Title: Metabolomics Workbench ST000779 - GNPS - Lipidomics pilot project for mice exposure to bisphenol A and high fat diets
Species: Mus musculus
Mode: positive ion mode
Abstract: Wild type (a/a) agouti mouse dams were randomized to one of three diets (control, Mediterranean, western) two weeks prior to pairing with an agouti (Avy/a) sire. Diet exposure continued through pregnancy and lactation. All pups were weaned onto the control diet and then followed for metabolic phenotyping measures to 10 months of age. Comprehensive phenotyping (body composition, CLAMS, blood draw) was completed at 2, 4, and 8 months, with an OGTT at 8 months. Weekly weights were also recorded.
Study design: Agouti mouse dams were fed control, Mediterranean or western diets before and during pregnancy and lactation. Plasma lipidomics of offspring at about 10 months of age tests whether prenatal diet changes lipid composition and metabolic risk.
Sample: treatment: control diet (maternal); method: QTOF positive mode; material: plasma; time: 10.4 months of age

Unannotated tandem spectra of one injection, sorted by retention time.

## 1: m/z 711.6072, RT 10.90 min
{215.175; 21 / 257.245; 23 / 305.244; 28 / 327.231; 77 / 329.245; 38 / 369.350; 66 / 370.357; 43 / 383.365; 210 / 397.383; 142 / 398.387; 246 / 580.540; 160 / 648.574; 42 / 673.590; 938 / 673.635; 74 / 695.575; 999 / 695.640; 101 / 706.482; 33 / 706.657; 25 / 711.606; 625}

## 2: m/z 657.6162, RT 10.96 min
{259.064; 22 / 289.270; 96 / 369.352; 210 / 453.095; 31 / 463.970; 21 / 607.573; 30 / 642.629; 37 / 647.572; 999 / 657.616; 454}

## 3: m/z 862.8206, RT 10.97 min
{289.274; 62 / 369.350; 102 / 393.038; 21 / 547.481; 26 / 561.528; 47 / 563.539; 49 / 565.557; 976 / 575.506; 190 / 589.557; 723 / 591.570; 34 / 603.532; 23 / 616.185; 25 / 617.588; 55 / 647.574; 399 / 657.616; 474 / 780.547; 26 / 845.796; 111 / 862.822; 999}

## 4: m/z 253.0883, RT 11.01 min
{59.064; 381 / 88.938; 27 / 116.969; 426 / 134.978; 37 / 152.988; 31 / 195.036; 999 / 253.090; 55}

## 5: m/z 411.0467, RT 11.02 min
{195.036; 121 / 217.019; 999 / 411.048; 171}

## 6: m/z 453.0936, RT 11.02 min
{217.018; 999 / 259.065; 756 / 411.048; 133 / 453.094; 140}

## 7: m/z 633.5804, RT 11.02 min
{217.018; 410 / 259.065; 748 / 411.050; 104 / 439.038; 19 / 453.094; 189 / 633.581; 999}

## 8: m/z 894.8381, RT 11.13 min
{293.246; 24 / 579.535; 98 / 593.552; 122 / 607.567; 230 / 621.582; 24 / 661.592; 999 / 894.848; 743}

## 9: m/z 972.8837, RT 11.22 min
{575.504; 30 / 589.554; 15 / 591.571; 17 / 593.586; 163 / 601.519; 87 / 603.029; 34 / 603.536; 11 / 617.587; 113 / 619.599; 6 / 673.612; 89 / 675.631; 87 / 873.831; 12 / 890.565; 8 / 890.854; 150 / 913.829; 13 / 914.823; 135 / 955.867; 13 / 969.773; 5 / 972.872; 999}

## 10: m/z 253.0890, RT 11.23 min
{59.064; 392 / 88.937; 22 / 116.969; 371 / 134.979; 30 / 152.989; 28 / 195.036; 999 / 253.090; 86}

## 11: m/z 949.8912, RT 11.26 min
{59.064; 36 / 913.821; 45 / 915.826; 446 / 929.784; 668 / 949.882; 999}

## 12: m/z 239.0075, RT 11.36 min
{84.082; 39 / 88.938; 40 / 105.034; 62 / 116.968; 286 / 117.972; 94 / 152.069; 48 / 152.889; 126 / 154.086; 94 / 155.045; 136 / 155.088; 50 / 163.075; 225 / 169.096; 63 / 170.081; 106 / 179.082; 36 / 180.067; 42 / 180.979; 96 / 195.036; 114 / 196.039; 372 / 196.952; 45 / 197.040; 999 / 197.092; 241 / 198.988; 50}

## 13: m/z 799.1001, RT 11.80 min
{217.018; 511 / 393.036; 26 / 411.047; 999 / 587.059; 76 / 605.075; 382 / 781.086; 28 / 799.105; 186}

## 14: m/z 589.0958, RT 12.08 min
{201.044; 226 / 219.054; 214 / 395.073; 999 / 589.102; 101}

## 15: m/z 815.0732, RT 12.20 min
{342.919; 22 / 427.012; 222 / 445.023; 378 / 603.031; 997 / 621.041; 999 / 797.060; 746 / 815.071; 581}

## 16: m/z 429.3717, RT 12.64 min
{163.112; 36 / 165.091; 233 / 175.111; 15 / 177.090; 23 / 191.106; 28 / 193.020; 24 / 193.056; 52 / 195.036; 223 / 205.122; 31 / 217.018; 16 / 219.137; 19 / 235.067; 48 / 237.084; 23 / 268.949; 13 / 310.997; 31 / 329.008; 71 / 353.046; 18 / 359.031; 22 / 371.055; 458 / 371.248; 15 / 411.363; 17 / 429.373; 999}

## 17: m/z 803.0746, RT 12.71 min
{217.018; 33 / 377.062; 24 / 393.036; 999 / 609.047; 390 / 803.074; 435}

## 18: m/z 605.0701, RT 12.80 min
{217.018; 999 / 354.979; 20 / 411.047; 949 / 429.045; 34 / 436.982; 22 / 579.535; 179 / 587.054; 65 / 605.071; 140}

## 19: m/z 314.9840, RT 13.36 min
{59.065; 118 / 146.873; 348 / 148.889; 298 / 166.899; 81 / 172.096; 67 / 194.960; 71 / 212.976; 161 / 214.089; 69 / 232.982; 216 / 242.189; 337 / 250.993; 250 / 255.003; 182 / 256.130; 120 / 256.970; 120 / 268.942; 77 / 269.005; 684 / 272.925; 91 / 272.999; 111 / 274.974; 346 / 287.011; 133 / 292.987; 209 / 314.985; 999}

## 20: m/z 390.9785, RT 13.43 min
{116.968; 69 / 146.874; 75 / 148.889; 47 / 149.023; 713 / 167.034; 101 / 195.036; 999 / 196.039; 630 / 197.041; 868 / 214.955; 94 / 232.966; 112 / 250.978; 49 / 269.005; 61 / 279.160; 45 / 304.863; 59 / 306.878; 62 / 322.874; 110 / 324.889; 92 / 330.941; 47 / 331.023; 38 / 340.888; 42 / 371.055; 39 / 373.061; 342}

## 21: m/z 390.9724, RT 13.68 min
{116.969; 62 / 146.873; 97 / 148.889; 72 / 149.023; 881 / 167.033; 138 / 195.036; 999 / 196.039; 633 / 197.041; 924 / 214.954; 122 / 232.964; 194 / 250.983; 109 / 269.005; 103 / 304.865; 98 / 306.882; 67 / 322.875; 193 / 324.889; 131 / 330.932; 51 / 340.884; 59 / 366.892; 39 / 371.053; 52 / 373.060; 332 / 390.972; 637}

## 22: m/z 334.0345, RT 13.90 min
{146.873; 362 / 148.889; 410 / 166.900; 47 / 232.983; 400 / 250.993; 578 / 269.004; 999 / 283.020; 29 / 287.015; 177 / 293.004; 313 / 311.015; 826 / 329.026; 87}

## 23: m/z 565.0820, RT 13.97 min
{195.035; 251 / 268.950; 26 / 310.997; 54 / 329.007; 137 / 353.044; 26 / 371.055; 999 / 565.082; 61}
